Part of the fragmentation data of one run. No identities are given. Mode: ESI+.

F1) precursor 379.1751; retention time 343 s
Major, over 20%: m/z 107.0854,159.1166,173.0961,255.1377,269.1536,287.1643,297.1485,301.1433,315.1594,325.1436,333.1700,343.1541,361.1648,379.1722

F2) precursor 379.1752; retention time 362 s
Major, over 20%: m/z 109.0647,119.0856,145.1010,255.1381,269.1534,273.1479,297.1485,315.1589,333.1694,343.1540,343.1913,361.1643,361.2023,379.1718

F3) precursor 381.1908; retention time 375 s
Major, over 20%: m/z 107.0855,109.1008,133.1011,145.1007,257.1537,271.1699,299.1642,303.1594,317.1746,327.1590,345.1696,363.1401,363.1807,381.1879

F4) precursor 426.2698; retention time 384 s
Minor, up to 20%: m/z 97.1009,107.0855,119.0856,125.0958,131.0702,145.1011,259.1530,303.1818,373.1646,385.1604,391.1744,391.2306
Major, over 20%: m/z 215.1277,408.2298

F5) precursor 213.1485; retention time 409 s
Minor, up to 20%: m/z 107.0854,111.0804,119.0854,125.9861,135.1167,143.9967
Major, over 20%: m/z 84.9597,109.1011,121.1011,137.0960,149.1325,177.1273,195.1379,213.1457

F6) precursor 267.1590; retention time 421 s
Major, over 20%: m/z 81.0700,91.0541,95.0489,107.0854,119.0855,133.1010,147.1167,175.1116,191.1427,203.1429,221.1533,231.1377,249.1482,267.1573

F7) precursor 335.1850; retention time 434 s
Minor, up to 20%: m/z 107.0854,109.1010,119.0855,123.0804,133.1010,145.1009,147.0799,151.0753,159.1166
Major, over 20%: m/z 271.1686,289.1792,299.1634,317.1740,335.1828

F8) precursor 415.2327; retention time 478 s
Minor, up to 20%: m/z 79.0544,81.0700,93.0699,135.0804,153.0911,171.1016,397.2257
Major, over 20%: m/z 83.0856,97.1011,107.0854,125.0959,189.1118,227.1275,415.2372

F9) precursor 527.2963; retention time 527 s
Minor, up to 20%: m/z 197.0921,211.1077,241.0815,245.1146,254.0885,255.0973,256.1053,257.1127,269.1132,282.0843,300.0938,333.1284
Major, over 20%: m/z 315.1184,527.2961

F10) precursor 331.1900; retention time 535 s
Minor, up to 20%: m/z 97.1012,107.0858,109.1012,111.1168,125.0958,159.0804,175.0961,189.1118,203.0697,267.1738,269.1902,285.1845
Major, over 20%: m/z 313.1789,331.1880

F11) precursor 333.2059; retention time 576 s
Minor, up to 20%: m/z 81.0701,95.0855,107.0856,109.1013,119.0850,121.1010,135.1167,149.0961,159.1164,287.1999
Major, over 20%: m/z 269.1899,297.1845,315.1952,333.2036

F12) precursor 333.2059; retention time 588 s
Minor, up to 20%: m/z 93.0698,95.0854,119.0856,135.0802,145.1011,149.0959
Major, over 20%: m/z 81.0700,107.0854,269.1894,287.2006,292.1596,297.1845,315.1949,333.2036

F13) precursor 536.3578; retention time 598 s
Minor, up to 20%: m/z 86.0964,132.1018
Major, over 20%: m/z 104.1069,536.3578

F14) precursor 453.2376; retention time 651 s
Minor, up to 20%: m/z 127.0355,155.0678,171.0628,327.0955,371.1627,412.1894
Major, over 20%: m/z 453.2357

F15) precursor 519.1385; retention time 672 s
Minor, up to 20%: m/z 91.0573,114.0735,134.8486,149.0447,174.8780,179.8562,190.0714,239.0946,281.0517,344.9761,359.0281,415.0343
Major, over 20%: m/z 167.0556,299.0614

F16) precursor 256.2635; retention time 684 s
Minor, up to 20%: m/z 95.0850,109.0647,148.0872,183.1172,203.1981,241.1581
Major, over 20%: m/z 256.2632

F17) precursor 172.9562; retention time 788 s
Minor, up to 20%: m/z 90.9031,90.9766,99.0032,113.9634,131.9296,131.9742,140.9511,167.9507
Major, over 20%: m/z 122.0191,132.0033,145.0351,149.9402,150.0140,172.9562

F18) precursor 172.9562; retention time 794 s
Minor, up to 20%: m/z 90.9031,97.0075,99.0032,104.0083,113.9635,120.0241,131.9296,145.0351,167.9505,172.9562
Major, over 20%: m/z 122.0191,132.0034,149.9402,150.0140

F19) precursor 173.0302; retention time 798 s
Minor, up to 20%: m/z 90.9032,97.0078,99.0032,104.0084,113.9637,131.9297,131.9754,145.0352,149.9404,167.9510
Major, over 20%: m/z 122.0192,132.0035,150.0141,173.0300

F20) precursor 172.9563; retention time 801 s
Minor, up to 20%: m/z 90.9032,97.0076,99.0032,104.0084,109.1012,113.9636,131.9298,145.0351,149.9404,167.9508,172.9563
Major, over 20%: m/z 122.0192,132.0035,150.0141

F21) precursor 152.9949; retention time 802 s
Minor, up to 20%: m/z 79.9966,88.0042,101.0111,111.0202,115.9639,129.9788,135.9700,140.9754
Major, over 20%: m/z 89.0019,98.0072,100.0143,111.9683,112.0178,117.9594

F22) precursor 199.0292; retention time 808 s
Minor, up to 20%: m/z 78.9970,97.0075,115.9640,116.9615,130.0078,134.9714,148.0182,158.1538,181.1219,199.0294
Major, over 20%: m/z 106.9918,125.0024,158.0027,176.0132

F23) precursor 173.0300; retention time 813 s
Minor, up to 20%: m/z 90.9032,97.0074,99.0032,104.0085,109.1011,113.9634,131.9296,131.9754,132.0035,145.0352,149.9403,173.0299
Major, over 20%: m/z 122.0191,150.0141

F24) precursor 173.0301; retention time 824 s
Minor, up to 20%: m/z 90.9032,95.0854,97.0075,99.0031,109.1011,113.9636,131.9295,131.9751,145.0351,149.9402,173.0302
Major, over 20%: m/z 122.0191,132.0034,150.0140

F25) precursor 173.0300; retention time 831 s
Minor, up to 20%: m/z 90.9031,95.0855,97.0078,99.0032,109.1011,113.9635,131.9295,131.9745,145.0350,149.9402,173.0302
Major, over 20%: m/z 122.0191,132.0034,150.0141

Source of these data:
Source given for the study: environmental samples
Instrument: Q Exactive
Preparation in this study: PPL solid-phase extraction of seawater DOM acidified to different pH; non-targeted LC-MS/MS on Q Exactive.
Run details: setting: coastal pier, seawater; extract: PPL solid-phase extraction at pH 6; material: seawater dissolved organic matter; treatment: sample pH 6 before extraction
Data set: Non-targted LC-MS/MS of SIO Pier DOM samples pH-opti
